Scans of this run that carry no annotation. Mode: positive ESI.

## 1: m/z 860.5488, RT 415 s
1) pk 123.041 1
2) pk 137.058 1
3) pk 804.484 3
4) pk 805.489 1
5) pk 858.535 13
6) pk 860.549 100

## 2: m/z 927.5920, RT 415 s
1) pk 123.043 2
2) pk 137.058 1
3) pk 151.074 4
4) pk 195.100 2
5) pk 197.079 1
6) pk 209.081 1
7) pk 219.124 6
8) pk 237.112 2
9) pk 255.121 1
10) pk 266.149 6
11) pk 267.153 1
12) pk 279.158 5
13) pk 291.144 1
14) pk 347.208 2
15) pk 360.214 2
16) pk 381.190 1
17) pk 385.187 1
18) pk 407.241 24
19) pk 408.244 4
20) pk 488.302 1
21) pk 501.222 1
22) pk 616.381 16
23) pk 617.385 5
24) pk 618.376 1
25) pk 663.409 7
26) pk 664.408 2
27) pk 860.558 1
28) pk 927.591 100

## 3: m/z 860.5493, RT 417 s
1) pk 804.485 3
2) pk 805.489 1
3) pk 858.533 10
4) pk 860.549 100

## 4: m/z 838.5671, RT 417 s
1) pk 310.145 8
2) pk 328.155 11
3) pk 338.139 24
4) pk 340.153 9
5) pk 356.150 32
6) pk 357.153 7
7) pk 358.164 8
8) pk 374.161 16
9) pk 384.146 48
10) pk 385.148 12
11) pk 402.156 100
12) pk 403.160 27
13) pk 412.214 11
14) pk 420.166 25
15) pk 421.169 8
16) pk 430.150 19
17) pk 440.208 15
18) pk 448.161 43
19) pk 449.164 12
20) pk 458.218 42
21) pk 459.225 11
22) pk 476.227 8
23) pk 504.223 19
24) pk 505.227 9
25) pk 514.281 31
26) pk 515.282 8
27) pk 532.290 11
28) pk 578.299 6

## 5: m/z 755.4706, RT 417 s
1) pk 123.041 2
2) pk 137.060 1
3) pk 181.084 1
4) pk 184.073 2
5) pk 209.078 2
6) pk 237.108 2
7) pk 251.091 1
8) pk 251.126 1
9) pk 255.071 1
10) pk 267.126 1
11) pk 295.151 1
12) pk 301.071 2
13) pk 303.157 1
14) pk 311.149 1
15) pk 319.080 1
16) pk 323.150 1
17) pk 331.156 1
18) pk 365.086 1
19) pk 367.174 1
20) pk 377.162 1
21) pk 379.172 1
22) pk 385.181 1
23) pk 403.213 1
24) pk 431.206 1
25) pk 699.409 4
26) pk 700.407 2
27) pk 753.447 3
28) pk 755.471 100

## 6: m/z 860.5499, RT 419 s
1) pk 802.471 2
2) pk 804.489 3
3) pk 858.535 49
4) pk 860.549 100

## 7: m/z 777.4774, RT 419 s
1) pk 121.062 1
2) pk 123.042 2
3) pk 137.059 2
4) pk 195.099 1
5) pk 197.080 1
6) pk 209.082 2
7) pk 235.133 1
8) pk 237.108 1
9) pk 253.108 1
10) pk 255.123 2
11) pk 269.137 1
12) pk 295.152 1
13) pk 329.159 1
14) pk 367.104 1
15) pk 381.191 1
16) pk 397.196 1
17) pk 415.191 1
18) pk 649.350 1
19) pk 667.362 1
20) pk 721.415 6
21) pk 722.418 2
22) pk 723.428 10
23) pk 724.432 4
24) pk 725.441 1
25) pk 774.507 3
26) pk 775.376 1
27) pk 775.515 2
28) pk 777.477 100

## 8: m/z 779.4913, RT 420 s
1) pk 721.412 4
2) pk 723.428 4
3) pk 777.476 64
4) pk 779.491 100

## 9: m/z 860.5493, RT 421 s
1) pk 123.042 1
2) pk 137.057 1
3) pk 181.085 1
4) pk 195.097 1
5) pk 197.078 1
6) pk 209.081 1
7) pk 237.112 1
8) pk 269.135 1
9) pk 279.154 1
10) pk 325.161 1
11) pk 367.176 1
12) pk 369.192 1
13) pk 385.186 1
14) pk 407.240 1
15) pk 415.177 2
16) pk 443.227 1
17) pk 471.234 1
18) pk 472.235 1
19) pk 473.239 1
20) pk 515.251 1
21) pk 527.302 1
22) pk 528.309 1
23) pk 730.412 1
24) pk 803.489 1
25) pk 804.486 3
26) pk 805.491 1
27) pk 858.534 13
28) pk 860.550 100

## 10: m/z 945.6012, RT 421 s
1) pk 123.041 3
2) pk 137.058 4
3) pk 179.106 2
4) pk 181.086 3
5) pk 195.103 4
6) pk 197.080 3
7) pk 209.078 3
8) pk 221.116 2
9) pk 223.098 2
10) pk 253.099 2
11) pk 255.120 3
12) pk 267.121 3
13) pk 269.137 2
14) pk 279.155 2
15) pk 295.151 3
16) pk 327.144 2
17) pk 339.175 2
18) pk 351.177 2
19) pk 385.177 2
20) pk 407.240 7
21) pk 411.196 2
22) pk 471.219 4
23) pk 488.301 2
24) pk 663.408 2
25) pk 941.611 4
26) pk 942.610 4
27) pk 943.628 3
28) pk 945.602 100

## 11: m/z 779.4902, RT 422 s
1) pk 721.414 2
2) pk 722.416 1
3) pk 723.429 4
4) pk 724.432 2
5) pk 777.475 35
6) pk 779.490 100

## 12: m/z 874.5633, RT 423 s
1) pk 816.484 3
2) pk 872.548 91
3) pk 874.563 100

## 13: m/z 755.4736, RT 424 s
1) pk 123.042 2
2) pk 137.058 1
3) pk 181.086 1
4) pk 195.100 2
5) pk 209.079 1
6) pk 229.086 1
7) pk 237.108 1
8) pk 253.106 1
9) pk 257.082 5
10) pk 275.091 1
11) pk 289.143 1
12) pk 295.151 1
13) pk 303.087 1
14) pk 303.160 2
15) pk 329.162 1
16) pk 331.154 3
17) pk 341.157 1
18) pk 349.164 1
19) pk 359.151 2
20) pk 377.234 1
21) pk 405.227 4
22) pk 433.222 2
23) pk 479.302 2
24) pk 507.296 2
25) pk 699.407 4
26) pk 700.418 1
27) pk 753.462 2
28) pk 755.469 100

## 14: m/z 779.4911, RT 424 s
1) pk 123.041 1
2) pk 137.057 1
3) pk 193.085 1
4) pk 195.102 1
5) pk 197.080 1
6) pk 209.078 1
7) pk 223.092 1
8) pk 251.129 1
9) pk 252.162 1
10) pk 253.140 1
11) pk 255.120 1
12) pk 267.119 1
13) pk 311.144 1
14) pk 322.165 2
15) pk 329.154 1
16) pk 351.173 1
17) pk 381.189 1
18) pk 403.197 1
19) pk 415.196 1
20) pk 425.214 1
21) pk 441.214 1
22) pk 649.350 1
23) pk 721.416 1
24) pk 723.432 5
25) pk 724.429 2
26) pk 776.518 1
27) pk 777.477 15
28) pk 779.492 100

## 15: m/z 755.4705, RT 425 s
1) pk 123.042 2
2) pk 137.058 1
3) pk 181.085 1
4) pk 193.081 1
5) pk 195.099 1
6) pk 197.077 1
7) pk 209.078 1
8) pk 211.095 1
9) pk 223.092 1
10) pk 229.087 1
11) pk 237.109 1
12) pk 255.121 1
13) pk 257.083 1
14) pk 267.124 1
15) pk 303.158 1
16) pk 331.154 1
17) pk 341.159 1
18) pk 381.191 1
19) pk 385.183 1
20) pk 397.184 1
21) pk 405.227 1
22) pk 433.222 1
23) pk 625.331 1
24) pk 699.408 3
25) pk 700.412 2
26) pk 753.388 1
27) pk 753.461 1
28) pk 755.470 100

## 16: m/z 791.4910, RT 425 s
1) pk 661.354 1
2) pk 735.430 4
3) pk 736.432 2
4) pk 737.436 1
5) pk 791.491 100

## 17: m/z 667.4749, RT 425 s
1) pk 123.043 69
2) pk 137.058 36
3) pk 165.052 22
4) pk 179.068 19
5) pk 181.083 55
6) pk 183.060 16
7) pk 193.086 32
8) pk 195.098 17
9) pk 197.081 36
10) pk 209.078 27
11) pk 223.095 18
12) pk 235.130 17
13) pk 237.111 42
14) pk 251.123 25
15) pk 253.105 18
16) pk 255.122 31
17) pk 267.121 23
18) pk 295.150 31
19) pk 311.152 20
20) pk 323.150 28
21) pk 329.154 26
22) pk 337.167 20
23) pk 351.178 23
24) pk 367.169 18
25) pk 369.192 18
26) pk 664.465 17
27) pk 665.460 28
28) pk 667.474 100

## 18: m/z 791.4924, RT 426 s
1) pk 661.355 1
2) pk 735.429 5
3) pk 736.432 2
4) pk 791.492 100

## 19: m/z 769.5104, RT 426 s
1) pk 181.050 10
2) pk 241.087 10
3) pk 269.081 20
4) pk 287.092 33
5) pk 289.109 13
6) pk 305.102 17
7) pk 315.086 58
8) pk 316.091 12
9) pk 317.101 15
10) pk 333.098 100
11) pk 334.100 18
12) pk 335.111 12
13) pk 343.156 23
14) pk 351.108 52
15) pk 361.092 19
16) pk 361.163 11
17) pk 371.150 30
18) pk 379.103 65
19) pk 380.108 15
20) pk 389.160 71
21) pk 390.163 13
22) pk 407.171 11
23) pk 435.167 24
24) pk 445.223 63
25) pk 446.225 15
26) pk 463.233 15
27) pk 519.296 13
28) pk 767.470 16

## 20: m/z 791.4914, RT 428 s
1) pk 661.356 1
2) pk 679.363 1
3) pk 735.429 5
4) pk 736.432 2
5) pk 737.435 1
6) pk 791.492 100

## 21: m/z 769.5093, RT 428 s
1) pk 241.086 29
2) pk 269.082 100
3) pk 270.084 16
4) pk 287.091 37
5) pk 305.103 22
6) pk 315.087 47
7) pk 315.162 21
8) pk 333.098 80
9) pk 334.102 17
10) pk 343.155 79
11) pk 344.158 20
12) pk 351.109 42
13) pk 361.091 14
14) pk 361.163 23
15) pk 371.151 62
16) pk 379.102 52
17) pk 389.161 53
18) pk 389.231 18
19) pk 417.227 75
20) pk 418.232 17
21) pk 435.167 21
22) pk 445.223 90
23) pk 446.226 25
24) pk 463.232 15
25) pk 491.301 23
26) pk 519.297 46
27) pk 766.516 16
28) pk 767.471 38

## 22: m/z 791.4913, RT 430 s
1) pk 661.355 1
2) pk 735.428 5
3) pk 736.430 2
4) pk 791.491 100

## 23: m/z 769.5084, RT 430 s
1) pk 227.071 8
2) pk 241.086 26
3) pk 259.097 6
4) pk 269.082 100
5) pk 270.085 19
6) pk 287.092 19
7) pk 297.077 5
8) pk 315.088 12
9) pk 315.159 23
10) pk 316.163 6
11) pk 333.099 9
12) pk 343.154 58
13) pk 344.157 12
14) pk 361.164 15
15) pk 371.151 27
16) pk 372.153 7
17) pk 389.161 11
18) pk 389.233 11
19) pk 417.227 57
20) pk 418.229 14
21) pk 445.223 31
22) pk 446.226 9
23) pk 491.301 23
24) pk 492.306 7
25) pk 519.298 20
26) pk 520.299 7
27) pk 766.517 7
28) pk 767.469 11

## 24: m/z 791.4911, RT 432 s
1) pk 123.042 2
2) pk 137.057 1
3) pk 179.070 1
4) pk 181.084 1
5) pk 195.101 1
6) pk 197.079 1
7) pk 209.079 1
8) pk 211.095 1
9) pk 223.097 1
10) pk 239.092 1
11) pk 255.118 1
12) pk 267.121 1
13) pk 311.148 1
14) pk 323.150 1
15) pk 327.142 1
16) pk 355.178 1
17) pk 369.190 1
18) pk 399.202 1
19) pk 403.194 1
20) pk 425.214 1
21) pk 427.232 1
22) pk 661.358 2
23) pk 735.429 6
24) pk 736.429 2
25) pk 737.433 1
26) pk 788.531 1
27) pk 789.610 1
28) pk 791.491 100

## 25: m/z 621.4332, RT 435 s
1) pk 123.043 8
2) pk 137.057 3
3) pk 183.065 2
4) pk 193.084 3
5) pk 195.098 3
6) pk 209.079 4
7) pk 237.110 2
8) pk 253.107 2
9) pk 255.121 3
10) pk 267.119 3
11) pk 269.139 2
12) pk 283.116 2
13) pk 291.117 2
14) pk 295.113 2
15) pk 295.153 2
16) pk 311.146 4
17) pk 313.163 2
18) pk 323.150 2
19) pk 329.158 4
20) pk 335.149 2
21) pk 349.201 2
22) pk 455.990 2
23) pk 539.999 4
24) pk 565.378 3
25) pk 566.374 2
26) pk 619.320 2
27) pk 619.428 28
28) pk 621.433 100

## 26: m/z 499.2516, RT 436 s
1) pk 121.064 25
2) pk 123.041 100
3) pk 123.082 32
4) pk 137.058 87
5) pk 179.070 38
6) pk 179.105 24
7) pk 181.086 83
8) pk 183.064 26
9) pk 193.081 42
10) pk 195.100 52
11) pk 197.079 51
12) pk 209.080 53
13) pk 221.115 27
14) pk 223.098 50
15) pk 235.133 33
16) pk 237.110 80
17) pk 251.126 42
18) pk 253.105 40
19) pk 253.142 35
20) pk 255.120 59
21) pk 267.123 35
22) pk 295.154 62
23) pk 309.169 52
24) pk 311.148 35
25) pk 325.160 28
26) pk 369.190 33
27) pk 497.283 24
28) pk 499.252 25

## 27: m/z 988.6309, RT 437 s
1) pk 930.555 1
2) pk 932.566 1
3) pk 933.574 1
4) pk 986.615 23
5) pk 988.631 100

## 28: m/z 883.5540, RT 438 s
1) pk 123.042 2
2) pk 137.058 1
3) pk 179.106 1
4) pk 181.085 1
5) pk 195.101 1
6) pk 197.079 1
7) pk 207.101 1
8) pk 209.079 1
9) pk 223.096 1
10) pk 237.111 1
11) pk 251.128 1
12) pk 253.107 1
13) pk 253.138 1
14) pk 255.117 1
15) pk 267.123 1
16) pk 369.161 1
17) pk 415.196 1
18) pk 431.185 1
19) pk 441.209 1
20) pk 443.227 1
21) pk 457.223 1
22) pk 479.234 1
23) pk 495.258 1
24) pk 827.492 3
25) pk 828.492 1
26) pk 881.538 7
27) pk 881.633 2
28) pk 883.554 100

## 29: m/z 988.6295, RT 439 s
1) pk 123.042 2
2) pk 137.058 1
3) pk 195.099 1
4) pk 930.552 1
5) pk 986.613 37
6) pk 988.630 100

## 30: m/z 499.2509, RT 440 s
1) pk 121.063 20
2) pk 123.042 100
3) pk 137.057 54
4) pk 138.065 17
5) pk 163.071 21
6) pk 165.052 28
7) pk 177.089 24
8) pk 179.068 35
9) pk 179.105 26
10) pk 181.084 66
11) pk 183.066 28
12) pk 193.082 21
13) pk 195.100 43
14) pk 197.079 24
15) pk 209.076 36
16) pk 221.113 27
17) pk 223.096 47
18) pk 235.131 26
19) pk 237.112 58
20) pk 251.128 27
21) pk 255.119 65
22) pk 267.120 40
23) pk 295.151 19
24) pk 309.169 28
25) pk 311.145 17
26) pk 367.167 19
27) pk 497.267 27
28) pk 499.257 23

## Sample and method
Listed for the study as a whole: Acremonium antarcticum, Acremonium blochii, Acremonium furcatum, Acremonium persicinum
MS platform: impact HD
Preparation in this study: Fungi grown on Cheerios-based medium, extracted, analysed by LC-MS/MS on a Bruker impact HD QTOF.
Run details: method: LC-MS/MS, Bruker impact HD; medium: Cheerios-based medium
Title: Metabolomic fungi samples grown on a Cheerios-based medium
